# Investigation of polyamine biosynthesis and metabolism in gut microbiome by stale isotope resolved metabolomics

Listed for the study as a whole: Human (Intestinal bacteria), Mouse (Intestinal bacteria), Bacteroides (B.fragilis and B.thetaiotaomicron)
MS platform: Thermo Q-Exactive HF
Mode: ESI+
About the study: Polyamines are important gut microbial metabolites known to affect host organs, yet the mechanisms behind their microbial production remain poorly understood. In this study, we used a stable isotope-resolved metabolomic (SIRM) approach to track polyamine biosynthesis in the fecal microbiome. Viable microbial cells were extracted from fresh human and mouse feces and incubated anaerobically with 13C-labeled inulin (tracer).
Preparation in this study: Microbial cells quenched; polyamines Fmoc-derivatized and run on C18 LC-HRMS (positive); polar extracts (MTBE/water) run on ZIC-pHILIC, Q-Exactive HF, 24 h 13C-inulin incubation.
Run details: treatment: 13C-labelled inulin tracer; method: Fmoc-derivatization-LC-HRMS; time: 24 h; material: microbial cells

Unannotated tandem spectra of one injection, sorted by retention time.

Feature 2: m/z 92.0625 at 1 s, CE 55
72.9112 999
73.5010 983

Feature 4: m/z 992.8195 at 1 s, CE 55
249.0245 739
272.2552 683
514.4612 924
660.3630 797
906.5198 999

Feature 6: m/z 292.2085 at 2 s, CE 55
122.9275 958
136.8235 894
147.9109 974
149.0452 858
169.0634 999
258.7332 969

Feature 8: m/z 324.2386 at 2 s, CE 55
63.8656 827
66.2783 903
71.0070 838
78.7460 847
87.5486 813
89.6522 920
120.9437 999
220.2843 957

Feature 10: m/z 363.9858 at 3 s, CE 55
65.2644 758
70.6696 787
100.1470 761
102.8042 796
153.9099 999
186.6860 813
186.8253 923
302.3469 822
307.5702 975

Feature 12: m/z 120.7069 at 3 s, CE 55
87.3970 999
88.3804 806
89.5527 863
91.2623 951
103.1542 949

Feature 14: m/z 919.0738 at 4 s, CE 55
142.9688 811
185.2325 854
197.8602 999
210.9013 991
909.8651 910

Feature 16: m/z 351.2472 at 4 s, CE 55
64.4260 843
65.7260 999
70.4494 887
125.3023 929

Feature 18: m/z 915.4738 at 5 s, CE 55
66.3803 999
73.4886 796
85.9801 878
127.1436 899
180.9972 899

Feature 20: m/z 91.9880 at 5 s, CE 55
51.2725 808
67.8401 958
82.3558 839
86.6346 999

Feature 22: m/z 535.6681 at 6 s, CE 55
94.9818 962
168.1470 990
212.0041 999
402.4657 985

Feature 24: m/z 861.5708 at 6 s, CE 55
370.8217 780
375.3214 999
437.4206 747
525.4276 863
600.5105 753

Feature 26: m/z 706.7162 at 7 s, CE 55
94.8933 999
104.9431 719
141.0532 881
264.9495 716
274.1389 766
317.1190 732
436.7874 757

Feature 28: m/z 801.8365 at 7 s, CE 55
66.9559 724
123.9371 999
140.9701 897
353.3384 795
382.1622 867
466.0610 806
526.0063 899
671.1943 932

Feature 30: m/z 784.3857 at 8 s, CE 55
63.0942 771
248.7813 846
252.2630 921
594.4149 999

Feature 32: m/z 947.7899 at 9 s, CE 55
66.8914 657
93.9847 728
127.1550 750
170.7997 730
302.9566 752
308.1907 741
419.8658 689
709.8215 999

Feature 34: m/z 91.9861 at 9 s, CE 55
53.0228 999
61.7882 966
64.0527 938
69.4372 809
70.8088 856
90.3838 907

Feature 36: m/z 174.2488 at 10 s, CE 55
54.8811 669
58.3781 747
94.6526 790
94.8885 999
158.3981 826
159.0455 731

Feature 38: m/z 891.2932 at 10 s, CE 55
67.8217 993
98.6153 997
100.6843 999

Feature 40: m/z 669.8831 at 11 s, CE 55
59.9487 736
117.0922 810
207.9328 767
280.0991 939
345.3065 813
360.2603 880
526.5712 999
548.3453 857

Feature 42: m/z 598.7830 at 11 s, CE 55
50.0207 679
73.0091 795
73.0133 691
85.0717 765
273.8042 719
380.9756 945
462.4125 999

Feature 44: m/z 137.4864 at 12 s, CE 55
55.8176 843
84.5621 999

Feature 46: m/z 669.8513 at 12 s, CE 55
53.8463 588
58.5598 697
61.5739 665
74.8720 736
75.5632 797
75.7139 687
259.6798 806
314.8589 837
470.9844 999

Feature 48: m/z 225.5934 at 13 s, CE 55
115.0180 777
121.1350 757
141.1753 999
211.0680 788
220.8551 899

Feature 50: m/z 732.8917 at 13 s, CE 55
83.9257 783
244.0739 778
348.1046 904
428.7614 985
588.8111 932
648.0708 999

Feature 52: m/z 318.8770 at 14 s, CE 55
53.5845 614
60.9248 646
62.1414 698
74.3731 753
91.5900 724
93.7500 726
105.7520 758
111.5754 999
150.6810 900
207.1699 919
305.0440 997

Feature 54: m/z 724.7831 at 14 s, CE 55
70.0648 755
76.0679 876
120.8326 999
156.8821 959
195.0209 836

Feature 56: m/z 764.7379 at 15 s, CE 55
77.1054 760
376.3535 862
410.9426 794
464.3450 999
533.4537 927
627.6917 937
634.8870 854

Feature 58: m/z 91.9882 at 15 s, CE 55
52.2674 925
76.8853 999
82.8208 947
85.3388 917

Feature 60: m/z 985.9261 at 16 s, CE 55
77.8509 537
82.6945 570
90.7878 621
100.5945 651
154.2373 622
157.8295 662
179.5548 718
184.6780 746
270.4913 623
404.0396 590
714.2396 999

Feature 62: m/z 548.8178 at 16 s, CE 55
97.0532 940
176.8905 921
375.8350 978
524.0831 999

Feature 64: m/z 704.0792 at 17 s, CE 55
55.9717 876
110.8942 944
131.1553 815
187.9957 959
197.1696 982
234.8605 953
382.8785 976
408.8734 930
484.8887 999
577.2148 997

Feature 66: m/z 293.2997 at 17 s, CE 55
52.5241 704
78.8466 954
79.7295 823
87.2037 790
97.2010 963
103.7292 888
110.8480 999

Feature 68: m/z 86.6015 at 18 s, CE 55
55.7347 671
59.5771 640
81.1219 999

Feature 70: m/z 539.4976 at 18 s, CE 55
64.9992 832
76.0156 844
107.0809 758
211.8254 841
322.2359 999
331.3901 873
358.8978 886
447.5020 959

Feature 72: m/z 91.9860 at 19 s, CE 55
52.8678 999
55.2309 960
56.7119 832
69.8915 983

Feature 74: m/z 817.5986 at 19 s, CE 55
57.0614 828
64.7144 832
84.4023 999
124.6094 880
438.7057 959

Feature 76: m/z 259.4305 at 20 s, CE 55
53.8533 886
58.3562 780
58.6074 875
66.3212 802
85.9864 886
87.9586 868
186.0789 999

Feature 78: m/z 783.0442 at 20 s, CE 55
156.1651 881
241.9035 802
397.1481 925
427.4525 999

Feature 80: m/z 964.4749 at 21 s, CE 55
67.9795 794
72.8044 735
92.0824 867
96.2501 784
97.5960 786
118.5321 783
172.4731 999
210.9457 888
299.5551 937

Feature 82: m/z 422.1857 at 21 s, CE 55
51.0355 675
53.9239 817
111.0520 994
142.8460 965
214.9299 913
238.8815 999
355.2801 913

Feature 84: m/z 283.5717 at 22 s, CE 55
60.3195 701
130.5643 763
131.7001 955
153.7433 999

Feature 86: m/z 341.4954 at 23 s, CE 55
61.7431 968
87.3715 945
96.8253 943
104.8862 999

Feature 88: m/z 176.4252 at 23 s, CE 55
61.3615 801
84.6720 866
93.0810 892
153.0736 959
168.3105 999

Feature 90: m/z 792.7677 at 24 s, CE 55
147.1477 909
194.2283 962
243.2001 963
399.7097 961
413.0059 999

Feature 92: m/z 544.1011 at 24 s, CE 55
124.0731 841
180.8737 908
265.2433 999
327.0398 830

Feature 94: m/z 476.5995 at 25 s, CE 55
51.0482 758
219.8518 999
274.7821 836
437.3582 997

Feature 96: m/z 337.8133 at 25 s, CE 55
56.9965 609
178.8779 819
250.0110 824
282.2584 999
291.2271 938

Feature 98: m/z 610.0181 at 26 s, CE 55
69.8577 739
70.0340 872
84.8519 788
124.9015 745
130.5742 794
151.6758 999
229.3278 895
231.6241 927
269.4819 934

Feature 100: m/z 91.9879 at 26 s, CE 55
53.6352 770
73.7358 884
75.6287 999

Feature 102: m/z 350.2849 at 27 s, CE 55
51.5080 798
59.4566 775
73.2209 818
79.5381 769
93.6734 960
119.4294 796
121.9830 999
141.5847 931
290.3112 955

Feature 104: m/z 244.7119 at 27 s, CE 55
50.3229 868
55.5253 626
56.3222 647
68.2965 725
105.8694 999
109.1476 789
139.6390 799
217.4902 884

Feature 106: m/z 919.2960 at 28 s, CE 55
87.0336 800
553.3067 999
591.0092 791
620.3799 899
647.4008 923

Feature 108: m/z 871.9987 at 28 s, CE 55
90.0239 765
168.1284 880
594.3485 958
759.3577 999

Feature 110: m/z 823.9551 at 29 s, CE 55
62.1606 880
82.5178 816
85.2592 867
85.2992 722
101.5076 781
105.5776 816
128.7940 797
217.4988 863
275.7740 938
352.9141 999

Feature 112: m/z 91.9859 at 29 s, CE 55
68.5736 778
72.0769 841
75.0363 999
90.1334 714

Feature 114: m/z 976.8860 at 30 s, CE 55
75.0759 880
75.0825 763
114.8817 786
289.2084 899
336.7964 875
354.9318 999
390.0832 976
470.0702 899
583.6356 877

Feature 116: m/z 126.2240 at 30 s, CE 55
60.0115 789
69.7228 845
73.7341 860
110.9605 999

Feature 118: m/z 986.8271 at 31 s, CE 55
110.1279 828
134.7462 733
325.9761 999
547.5064 912

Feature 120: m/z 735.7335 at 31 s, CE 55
54.9341 753
105.8649 946
171.8191 853
183.7999 952
342.3737 812
381.3624 888
627.5581 999

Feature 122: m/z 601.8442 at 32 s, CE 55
184.2485 894
197.4641 867
205.4464 874
577.0690 999

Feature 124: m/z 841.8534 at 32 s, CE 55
75.9150 806
91.1085 812
194.9004 876
303.2467 818
387.0500 999

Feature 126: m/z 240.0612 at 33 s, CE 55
52.9518 751
61.9301 700
217.8615 999
237.8513 954
